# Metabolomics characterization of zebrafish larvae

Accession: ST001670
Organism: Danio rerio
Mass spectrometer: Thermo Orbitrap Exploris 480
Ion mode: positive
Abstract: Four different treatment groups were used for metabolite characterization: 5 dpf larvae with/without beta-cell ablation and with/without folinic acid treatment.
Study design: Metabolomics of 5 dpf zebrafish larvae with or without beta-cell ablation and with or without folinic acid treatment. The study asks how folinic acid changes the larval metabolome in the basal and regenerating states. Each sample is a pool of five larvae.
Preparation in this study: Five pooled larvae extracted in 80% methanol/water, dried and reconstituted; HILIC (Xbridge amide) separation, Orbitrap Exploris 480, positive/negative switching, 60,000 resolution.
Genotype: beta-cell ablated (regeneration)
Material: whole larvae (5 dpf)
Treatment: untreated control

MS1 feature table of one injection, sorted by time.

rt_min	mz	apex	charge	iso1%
7.34	455.225	1.1e5	-	-
7.36	195.017	6.5e5	-	-
7.36	639.073	4.7e5	-	-
7.36	725.218	4.2e5	-	-
7.36	304.067	3.5e5	-	-
7.36	533.113	2.6e5	-	-
7.36	262.129	2.1e5	-	-
7.36	405.068	1.8e5	-	-
7.36	442.053	1.8e5	-	-
7.36	430.041	1.6e5	-	-
7.36	122.995	1.0e5	-	-
7.36	778.099	9.4e4	-	-
7.36	194.045	9.1e4	-	-
7.37	513.179	6.5e5	-	-
7.37	246.054	1.8e5	-	-
7.37	373.171	1.4e5	-	-
7.37	179.064	1.2e5	-	-
7.38	625.219	2.4e5	-	-
7.38	198.097	2.1e5	-	-
7.38	75.787	1.3e5	-	-
7.38	130.905	1.2e5	-	-
7.38	377.177	9.0e4	-	-
7.39	605.286	7.1e5	-	-
7.39	182.109	6.7e5	-	-
7.39	76.038	6.5e5	-	-
7.39	705.260	6.1e5	-	-
7.39	135.088	6.0e5	-	-
7.39	323.080	5.6e5	-	-
7.39	105.035	4.6e5	-	-
7.39	818.327	4.5e5	-	-
7.39	105.037	3.4e5	-	-
7.39	300.136	3.3e5	-	-
7.39	285.136	3.0e5	-	-
7.39	135.085	2.6e5	-	-
7.39	325.129	2.5e5	-	-
7.39	76.037	2.5e5	-	-
7.39	267.125	1.9e5	-	-
7.39	128.904	1.6e5	-	-
7.39	239.117	1.5e5	-	-
7.39	199.091	1.1e5	-	-
7.40	342.105	7.1e5	-	-
7.40	731.179	3.9e5	-	-
7.40	704.256	2.4e5	-	-
7.40	228.115	2.4e5	-	-
7.40	238.038	1.7e5	-	-
7.40	187.126	1.3e5	-	-
7.40	199.117	1.2e5	-	-
7.40	284.122	1.0e5	-	-
7.41	405.010	6.8e5	-	-
7.41	139.055	5.2e5	-	-
7.41	144.066	3.2e5	-	-
7.41	88.039	2.8e5	-	-
7.41	191.093	2.6e5	-	-
7.41	369.100	2.4e5	-	-
7.41	320.145	1.9e5	-	-
7.41	346.160	1.6e5	-	-
7.41	769.318	1.6e5	-	-
7.41	415.030	1.5e5	-	-
7.41	417.161	1.5e5	-	-
7.41	90.055	1.4e5	-	-
7.41	360.140	1.4e5	-	-
7.41	116.034	1.3e5	-	-
7.41	341.103	1.3e5	-	-
7.41	322.147	1.2e5	-	-
7.41	332.184	1.0e5	-	-
7.42	289.144	7.1e5	-	-
7.42	416.033	6.9e5	-	-
7.42	263.087	5.5e5	-	-
7.42	433.060	5.3e5	-	-
7.42	244.137	4.6e5	-	-
7.42	249.108	4.3e5	-	-
7.42	353.106	3.7e5	-	-
7.42	324.059	3.6e5	-	-
7.42	398.203	3.1e5	-	-
7.42	744.083	2.9e5	-	-
7.42	336.127	2.7e5	-	-
7.42	247.057	2.7e5	-	-
7.42	422.037	2.6e5	-	-
7.42	572.215	2.4e5	-	-
7.42	486.126	2.2e5	-	-
7.42	350.120	2.0e5	-	-
7.42	491.198	1.8e5	-	-
7.42	146.980	1.6e5	-	-
7.42	227.103	1.5e5	-	-
7.42	474.105	1.5e5	-	-
7.42	348.082	1.5e5	-	-
7.42	363.199	1.3e5	-	-
7.42	522.072	1.3e5	-	-
7.42	306.129	1.2e5	-	-
7.42	245.077	1.2e5	-	-
7.42	280.964	1.2e5	-	-
7.42	198.028	1.1e5	-	-
7.42	770.127	1.1e5	-	-
7.42	160.043	9.6e4	-	-
7.42	362.171	9.6e4	-	-
7.42	603.371	9.5e4	-	-
7.43	255.134	7.0e5	-	-
7.43	276.119	6.4e5	-	-
7.43	416.047	6.2e5	-	-
7.43	289.157	6.0e5	-	-
7.43	771.129	5.3e5	-	-
7.43	184.044	4.6e5	-	-
7.43	247.094	4.0e5	-	-
7.43	268.069	4.0e5	-	-
7.43	273.037	4.0e5	-	-
7.43	379.084	4.0e5	-	-
7.43	237.016	3.6e5	-	-
7.43	495.024	3.5e5	-	-
7.43	406.161	3.2e5	1	26
7.43	279.065	2.8e5	-	-
7.43	811.146	2.7e5	-	-
7.43	689.157	2.5e5	-	-
7.43	258.154	2.5e5	-	-
7.43	171.096	2.5e5	-	-
7.43	335.076	2.5e5	-	-
7.43	76.908	2.5e5	-	-
7.43	109.028	1.9e5	-	-
7.43	186.016	1.7e5	-	-
7.43	73.791	1.7e5	-	-
7.43	364.065	1.7e5	-	-
7.43	153.085	1.7e5	-	-
7.43	318.096	1.6e5	-	-
7.43	286.099	1.6e5	-	-
7.43	720.316	1.6e5	-	-
7.43	306.076	1.4e5	-	-
7.43	338.076	1.3e5	-	-
7.43	606.085	1.3e5	-	-
7.43	430.862	1.3e5	-	-
7.43	379.180	1.2e5	-	-
7.43	174.112	1.2e5	-	-
7.43	404.025	1.2e5	-	-
7.43	415.044	1.1e5	-	-
7.43	377.130	1.1e5	-	-
7.43	288.140	1.1e5	-	-
7.43	394.074	9.5e4	-	-
7.43	322.124	8.9e4	-	-
7.43	316.961	8.2e4	-	-
7.45	235.093	5.8e5	-	-
7.45	249.047	4.7e5	-	-
7.45	414.885	4.7e5	-	-
7.45	444.032	4.6e5	-	-
7.45	357.934	4.5e5	-	-
7.45	275.160	3.9e5	-	-
7.45	131.069	3.8e5	-	-
7.45	248.088	3.6e5	-	-
7.45	158.129	3.3e5	-	-
7.45	512.051	3.0e5	-	-
7.45	144.982	2.8e5	-	-
7.45	143.081	2.8e5	-	-
7.45	507.027	2.6e5	-	-
7.45	123.055	2.0e5	-	-
7.45	247.118	1.7e5	-	-
7.45	719.039	1.4e5	-	-
7.45	129.066	1.4e5	-	-
7.45	346.586	1.3e5	-	-
7.45	303.048	1.3e5	-	-
7.45	516.095	1.3e5	-	-
7.45	92.016	1.3e5	-	-
7.45	373.912	1.1e5	-	-
7.45	605.980	9.6e4	-	-
7.45	111.092	7.2e4	-	-
7.46	221.037	6.7e5	-	-
7.46	384.129	5.6e5	-	-
7.46	725.927	5.5e5	1	28
7.46	161.038	5.1e5	-	-
7.46	189.123	4.9e5	-	-
7.46	287.064	4.5e5	-	-
7.46	262.104	4.4e5	-	-
7.46	267.057	3.9e5	-	-
7.46	231.098	3.7e5	-	-
7.46	300.984	3.4e5	-	-
7.46	193.082	3.2e5	-	-
7.46	489.115	3.0e5	-	-
7.46	146.064	3.0e5	-	-
7.46	241.119	2.9e5	-	-
7.46	360.207	2.8e5	-	-
7.46	274.125	2.3e5	-	-
7.46	275.935	2.3e5	-	-
7.46	205.131	2.2e5	-	-
7.46	329.014	2.2e5	-	-
7.46	82.053	2.2e5	-	-
7.46	283.019	1.9e5	-	-
7.46	425.177	1.8e5	-	-
7.46	263.028	1.8e5	-	-
7.46	459.050	1.7e5	-	-
7.46	259.957	1.5e5	-	-
7.46	126.022	1.5e5	-	-
7.46	277.968	1.5e5	-	-
7.46	84.081	1.4e5	-	-
7.46	378.151	1.4e5	-	-
7.46	112.023	1.4e5	-	-
7.46	106.086	1.3e5	-	-
7.46	285.119	1.3e5	-	-
7.46	221.017	1.2e5	-	-
7.46	317.166	1.1e5	-	-
7.46	370.056	1.1e5	-	-
7.46	642.968	1.1e5	-	-
7.46	152.057	1.0e5	-	-
7.46	292.114	1.0e5	-	-
7.46	234.108	9.2e4	-	-
